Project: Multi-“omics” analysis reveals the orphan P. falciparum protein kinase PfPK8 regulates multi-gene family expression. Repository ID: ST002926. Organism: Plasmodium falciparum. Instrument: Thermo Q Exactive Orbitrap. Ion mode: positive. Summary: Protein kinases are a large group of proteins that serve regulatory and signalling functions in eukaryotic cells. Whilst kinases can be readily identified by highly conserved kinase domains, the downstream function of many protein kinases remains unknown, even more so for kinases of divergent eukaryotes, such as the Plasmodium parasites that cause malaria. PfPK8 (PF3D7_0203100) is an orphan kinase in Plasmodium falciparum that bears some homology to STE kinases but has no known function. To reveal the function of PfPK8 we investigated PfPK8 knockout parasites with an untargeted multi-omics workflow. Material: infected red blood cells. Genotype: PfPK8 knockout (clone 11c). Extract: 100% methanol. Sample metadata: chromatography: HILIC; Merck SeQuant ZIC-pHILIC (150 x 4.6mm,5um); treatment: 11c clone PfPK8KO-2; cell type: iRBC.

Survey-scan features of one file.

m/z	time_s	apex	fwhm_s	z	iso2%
190.269	265	4.5e5	51	-	-
1204.326	265	4.5e5	23	-	-
702.942	266	1.1e6	6	-	-
701.559	266	1.1e6	10	-	-
614.690	266	9.5e5	8	-	-
645.708	266	7.8e5	7	-	-
730.463	266	7.4e5	6	-	-
648.036	266	6.9e5	5	-	-
203.128	267	1.2e6	6	-	-
729.680	267	1.1e6	9	-	-
652.322	267	1.0e6	7	-	-
746.968	267	8.3e5	12	-	-
645.610	268	1.2e6	11	-	-
822.601	268	7.9e5	17	-	-
750.592	268	7.5e5	10	-	-
262.165	268	6.8e5	24	-	-
635.544	268	6.1e5	6	-	-
268.190	268	5.8e5	6	-	-
617.058	269	8.2e5	9	-	-
617.169	269	8.1e5	9	-	-
741.464	269	7.6e5	6	-	-
89.842	269	7.6e5	19	-	-
692.061	270	1.2e6	8	-	-
87.511	270	1.1e6	20	-	-
652.413	270	9.9e5	15	-	-
663.320	270	9.7e5	12	-	-
622.994	270	8.2e5	6	-	-
644.225	270	7.5e5	8	-	-
836.225	270	6.5e5	17	-	-
725.015	270	6.4e5	5	-	-
220.154	270	2.5e5	7	-	-
614.289	270	1.2e6	6	-	-
627.495	270	1.1e6	6	-	-
711.346	270	1.0e6	5	-	-
729.578	270	1.0e6	6	-	-
647.909	270	8.0e5	6	-	-
780.110	270	6.3e5	9	-	-
698.441	271	1.2e6	5	-	-
724.787	271	1.0e6	6	-	-
644.134	271	7.9e5	7	-	-
715.341	271	6.6e5	8	-	-
708.695	271	6.4e5	7	-	-
797.587	271	6.2e5	5	-	-
680.328	272	1.0e6	5	2	-
802.629	272	9.3e5	13	-	-
621.837	272	6.0e5	4	-	-
636.701	273	1.2e6	11	-	-
685.989	273	1.1e6	5	-	-
907.260	273	8.4e5	15	-	-
680.929	273	7.5e5	6	-	-
671.825	273	7.4e5	17	-	-
428.373	273	7.3e5	18	-	-
654.614	273	6.3e5	7	-	-
373.232	273	2.8e5	6	-	-
644.317	274	1.1e6	10	-	-
733.617	274	5.7e5	17	-	-
785.649	274	5.4e5	14	-	-
788.693	274	4.1e5	7	-	-
759.643	274	4.1e5	12	-	-
646.855	275	7.7e5	6	-	-
627.176	275	6.4e5	7	-	-
816.705	275	6.2e5	12	-	-
434.244	275	3.3e5	6	-	-
730.709	276	8.6e5	9	-	-
1054.296	276	6.9e5	16	-	-
722.560	276	6.1e5	25	-	-
86.728	277	2.5e5	11	-	-
695.550	278	1.2e6	4	-	-
651.300	278	1.0e6	6	-	-
248.149	278	8.9e5	12	-	-
769.233	278	7.8e5	6	-	-
171.101	278	7.7e5	11	-	-
734.679	278	7.6e5	12	-	-
636.803	278	7.0e5	7	-	-
624.305	278	6.3e5	12	-	-
213.112	278	3.1e5	7	-	-
357.282	278	2.7e5	6	-	-
645.209	279	1.1e6	7	-	-
650.011	279	1.0e6	7	-	-
667.724	279	9.2e5	6	-	-
640.313	279	7.9e5	9	-	-
660.417	279	7.3e5	8	-	-
231.122	279	3.6e5	8	-	-
1132.301	279	3.5e5	13	-	-
228.179	279	3.4e5	6	-	-
339.289	279	3.2e5	8	-	-
290.160	279	2.5e5	8	-	-
523.358	280	1.2e6	12	-	-
684.930	280	1.1e6	7	-	-
641.740	280	9.1e5	9	-	-
792.558	280	9.1e5	6	-	-
617.172	280	2.8e5	5	-	-
652.412	281	1.2e6	7	-	-
667.522	281	1.2e6	10	-	-
646.520	281	9.9e5	10	-	-
244.190	281	9.3e5	8	-	-
614.891	281	7.9e5	6	-	-
724.956	281	7.2e5	6	-	-
480.309	281	7.0e5	12	-	-
279.159	281	6.9e5	10	-	-
226.180	281	3.4e5	7	-	-
119.085	282	2.7e5	13	-	-
520.340	282	1.1e6	10	1	-
628.306	282	8.4e5	7	-	-
668.421	282	6.6e5	6	-	-
640.706	283	9.0e5	5	-	-
636.704	283	8.6e5	6	-	-
510.391	283	7.8e5	8	-	-
731.604	283	7.0e5	5	-	-
132.102	283	6.3e5	6	-	-
197.152	283	1.9e5	9	-	-
217.107	284	8.6e5	16	-	-
223.064	284	8.6e5	6	-	-
280.263	284	7.0e5	6	-	-
87.511	285	1.1e6	5	-	-
454.294	285	9.8e5	7	-	-
482.325	285	7.3e5	14	-	-
234.133	285	6.2e5	11	-	-
797.588	285	5.7e5	4	-	-
215.128	285	5.6e5	6	-	-
199.096	285	5.6e5	4	-	-
1204.329	285	3.0e5	6	1	-
627.800	286	1.3e6	5	-	-
656.305	286	8.8e5	3	-	-
636.904	286	7.7e5	7	-	-
537.166	286	6.8e5	9	-	-
157.086	286	5.9e5	8	-	-
641.207	286	5.3e5	6	-	-
598.418	288	1.2e6	5	-	-
500.271	288	1.1e6	3	-	-
232.154	288	9.8e5	9	-	-
496.375	288	5.4e5	7	-	-
348.256	289	1.2e6	6	-	-
244.154	289	1.2e6	6	-	-
486.316	289	1.1e6	4	-	-
239.138	289	1.0e6	4	-	-
359.217	289	1.0e6	5	-	-
456.245	289	9.8e5	4	-	-
549.748	289	9.3e5	4	-	-
355.222	289	9.3e5	5	-	-
520.240	289	8.7e5	5	-	-
370.234	289	8.4e5	6	-	-
111.044	289	4.6e5	13	-	-
185.080	289	4.5e5	6	-	-
789.543	289	4.4e5	7	-	-
169.085	289	4.4e5	4	-	-
183.101	289	3.7e5	8	-	-
351.250	289	3.6e5	7	-	-
86.952	290	1.0e6	22	-	-
230.138	290	8.5e5	6	-	-
143.070	290	8.4e5	6	-	-
331.254	290	8.3e5	8	-	-
755.540	290	4.6e5	33	-	-
184.074	290	4.4e5	45	-	-
204.123	290	3.2e5	15	-	-
705.583	291	9.5e5	13	-	-
690.504	291	9.5e5	6	-	-
393.223	291	9.1e5	6	-	-
218.138	291	6.4e5	8	-	-
758.642	291	4.9e5	6	-	-
198.076	291	3.4e5	11	-	-
173.081	291	3.2e5	8	-	-
231.170	292	8.7e5	13	-	-
787.664	292	8.5e5	23	-	-
184.067	292	4.0e5	38	-	-
87.846	292	3.9e5	26	-	-
372.269	293	6.8e5	9	-	-
708.544	293	6.3e5	21	-	-
609.527	293	6.8e5	6	-	-
705.524	293	6.6e5	18	-	-
731.602	294	8.5e5	10	-	-
392.287	294	8.3e5	21	-	-
982.269	294	7.7e5	9	-	-
130.050	294	7.3e5	7	-	-
257.266	294	6.4e5	14	-	-
785.648	294	5.2e5	20	-	-
100.075	295	1.2e6	35	-	-
247.166	295	1.1e6	24	-	-
752.559	295	1.0e6	6	-	-
1055.297	295	8.4e5	6	-	-
86.066	295	8.2e5	10	-	-
280.263	295	7.4e5	8	-	-
285.298	295	7.3e5	12	-	-
633.529	295	3.6e5	13	-	-
298.310	295	3.5e5	11	-	-
339.345	295	3.2e5	12	-	-
89.954	295	3.1e5	70	-	-
169.086	295	3.0e5	8	-	-
146.980	295	2.8e5	18	-	-
761.439	296	1.2e6	8	-	-
462.850	296	8.8e5	10	-	-
797.587	296	8.3e5	5	-	-
759.223	296	8.0e5	8	-	-
822.601	296	7.6e5	11	-	-
434.244	296	3.3e5	18	-	-
908.253	297	8.4e5	5	1	-
838.627	298	1.1e6	48	-	-
577.518	298	9.3e5	9	-	-
245.149	298	9.1e5	22	-	-
87.287	298	7.3e5	7	-	-
686.569	298	7.3e5	6	-	-
764.533	298	5.6e5	16	-	-
229.154	298	5.6e5	22	-	-
86.178	298	3.0e5	18	-	-
86.728	298	2.4e5	13	-	-
632.525	299	1.1e6	41	-	-
86.952	299	1.0e6	9	-	-
429.373	299	7.5e5	16	-	-
722.560	299	7.2e5	10	-	-
1128.314	299	6.4e5	10	-	-
816.639	299	5.9e5	10	-	-
750.591	299	3.7e5	11	-	-
213.098	299	3.5e5	10	-	-
1131.308	299	3.4e5	5	-	-
401.341	299	2.3e5	11	-	-
101.071	299	2.2e5	9	-	-
228.179	300	7.1e5	18	-	-
800.614	300	6.7e5	15	-	-
87.846	300	3.7e5	13	-	-
584.525	301	9.1e5	13	1	-
834.233	301	7.6e5	17	-	-
239.236	301	6.8e5	11	-	-
361.322	301	6.1e5	15	-	-
124.087	301	6.0e5	36	-	-
537.165	301	5.5e5	18	-	-
300.289	301	3.1e5	20	-	-
812.676	303	2.8e5	7	-	-
1054.298	304	6.6e5	7	-	-
350.317	304	6.3e5	10	-	-
333.290	304	5.8e5	17	-	-
664.583	304	5.4e5	15	-	-
1132.306	304	3.2e5	5	-	-
578.522	304	3.0e5	64	-	-
793.560	304	2.4e5	4	-	-
910.241	304	2.2e5	6	-	-
688.587	305	8.3e5	4	-	-
909.250	305	6.2e5	9	-	-
603.534	305	5.8e5	20	-	-
381.297	305	4.9e5	12	-	-
812.540	305	4.2e5	7	-	-
833.587	305	2.9e5	8	-	-
648.627	306	5.6e5	13	-	-
760.770	307	9.8e5	7	-	-
161.096	307	2.3e5	15	-	-
339.290	308	9.6e5	34	-	-
146.081	308	8.2e5	13	-	-
86.952	308	8.0e5	16	-	-
983.264	308	7.1e5	5	-	-
605.549	308	7.0e5	16	-	-
353.266	308	6.1e5	6	-	-
686.195	308	5.1e5	14	-	-
480.344	308	2.7e5	10	-	-
1057.286	308	2.4e5	5	-	-
586.540	308	1.2e6	46	-	-
658.540	308	8.4e5	48	-	-
89.842	308	5.8e5	8	-	-
87.287	308	4.8e5	5	-	-
684.555	310	1.9e5	6	-	-
661.559	311	9.7e5	21	-	-
166.050	311	5.9e5	9	-	-
670.467	311	2.5e5	8	-	-
171.112	312	8.3e5	19	-	-
627.576	313	4.2e5	15	-	-
734.638	314	3.1e5	42	-	-
815.630	314	2.5e5	6	-	-
86.728	314	1.4e5	4	-	-
349.264	315	1.2e6	7	-	-
87.176	315	1.2e6	13	-	-
906.257	315	6.5e5	18	-	-
662.570	316	1.2e6	65	-	-
298.310	316	4.8e5	13	-	-
184.067	316	2.3e5	28	-	-
1129.314	317	7.3e5	14	1	-
907.261	317	6.9e5	8	-	-
87.287	317	6.8e5	8	-	-
760.221	317	6.5e5	12	-	-
587.543	317	6.0e5	7	-	-
369.351	317	5.9e5	6	-	-
624.556	317	5.5e5	9	-	-
1203.335	317	5.4e5	10	-	-
177.127	317	5.4e5	6	-	-
87.846	317	2.8e5	6	-	-
179.106	317	2.8e5	16	-	-
340.293	317	2.8e5	9	-	-
615.571	317	2.8e5	24	-	-
663.574	319	5.8e5	20	-	-
190.395	319	4.9e5	64	-	-
401.341	319	2.9e5	7	-	-
735.641	319	2.7e5	8	-	-
85.842	319	2.2e5	12	-	-
642.597	320	9.4e5	5	-	-
89.842	320	6.5e5	18	-	-
901.802	320	4.4e5	7	-	-
760.400	321	9.7e5	14	-	-
195.122	321	8.4e5	30	-	-
349.766	321	7.2e5	5	-	-
739.510	321	5.8e5	19	-	-
87.063	321	3.1e5	29	-	-
760.768	322	1.1e6	13	-	-
280.263	322	5.9e5	15	-	-
812.541	322	4.4e5	40	-	-
342.309	323	8.2e5	39	-	-
708.544	323	5.8e5	10	-	-
899.786	323	5.5e5	7	-	-
87.397	323	4.2e5	13	-	-
190.107	323	2.6e5	22	-	-
357.282	323	2.4e5	16	-	-
300.289	323	2.4e5	11	-	-
197.152	323	2.3e5	53	-	-
238.114	324	1.1e6	12	-	-
777.616	324	9.5e5	23	-	-
798.600	324	9.3e5	14	-	-
752.559	324	7.5e5	18	-	-
1056.290	324	7.1e5	22	1	-
104.070	324	6.2e5	3	-	-
267.268	324	5.8e5	41	-	-
816.639	324	5.5e5	25	-	-
1132.303	324	4.9e5	9	-	-
86.952	325	7.6e5	5	-	-
250.118	325	2.7e5	11	-	-
980.277	326	7.4e5	12	-	-
598.539	326	5.1e5	13	-	-
333.290	326	4.6e5	27	-	-
87.176	327	1.1e6	23	-	-
1129.312	327	5.8e5	16	-	-
633.529	327	5.2e5	15	-	-
764.530	327	4.8e5	27	-	-
1206.318	327	4.5e5	20	-	-
376.367	327	2.6e5	9	-	-
760.468	328	1.2e6	15	-	-
896.768	328	5.8e5	7	-	-
756.482	328	2.5e5	8	-	-
434.244	328	2.2e5	7	-	-
87.511	329	1.2e6	12	-	-
626.571	329	1.0e6	39	-	-
86.952	329	7.6e5	12	-	-
86.066	329	6.4e5	12	-	-
982.271	329	6.1e5	25	-	-
729.525	329	2.1e5	7	-	-
217.107	330	4.9e5	6	-	-
686.198	330	2.6e5	8	-	-
223.096	331	5.0e5	7	-	-
815.630	331	3.4e5	17	-	-
524.371	331	2.6e5	14	-	-
193.600	331	2.4e5	50	-	-
101.071	331	2.0e5	8	-	-
87.846	332	4.8e5	11	-	-
765.606	332	4.5e5	13	-	-
839.631	332	2.3e5	10	-	-
759.643	333	3.3e5	39	-	-
169.086	333	2.4e5	17	-	-
803.634	334	4.6e5	7	-	-
124.087	334	2.3e5	13	-	-
177.091	335	1.9e5	11	-	-
761.734	336	1.0e6	23	-	-
750.592	336	4.5e5	6	-	-
924.797	336	4.1e5	6	-	-
883.609	336	4.0e5	17	-	-
788.424	336	2.7e5	9	-	-
86.178	336	2.5e5	25	-	-
760.397	337	9.4e5	15	-	-
792.632	337	5.6e5	8	-	-
234.134	337	2.1e5	4	-	-
87.511	338	8.8e5	5	-	-
735.641	338	2.1e5	9	-	-
603.535	339	4.3e5	14	-	-
649.629	339	1.8e5	6	-	-
86.066	340	6.6e5	15	-	-
177.127	340	4.4e5	14	-	-
897.772	340	2.7e5	14	-	-
87.511	341	1.0e6	4	-	-
760.770	341	8.9e5	12	-	-
86.952	341	7.0e5	8	-	-
788.461	341	6.2e5	10	-	-
87.621	341	5.8e5	40	-	-
263.081	341	5.3e5	7	-	-
161.096	341	4.6e5	9	-	-
722.560	341	4.3e5	28	-	-
871.757	341	3.9e5	9	-	-
339.345	341	2.7e5	11	-	-
260.149	343	7.4e5	19	-	-
179.106	343	5.6e5	14	-	-
760.359	343	4.4e5	9	-	-
815.628	343	2.9e5	43	-	-
633.529	343	2.2e5	18	-	-
759.222	343	1.9e5	8	-	-
86.728	343	1.4e5	9	-	-
384.187	344	6.4e5	7	-	-
982.272	344	5.9e5	9	-	-
1205.332	344	4.3e5	11	-	-
87.846	344	4.1e5	12	-	-
846.752	345	4.1e5	8	-	-
816.639	346	4.1e5	27	-	-
729.526	346	2.2e5	9	-	-
243.170	346	1.8e5	7	-	-
89.842	347	3.9e5	21	-	-
402.268	347	1.9e5	6	-	-
220.118	348	2.8e5	7	-	-
87.511	349	8.0e5	5	-	-
739.510	349	3.6e5	6	-	-
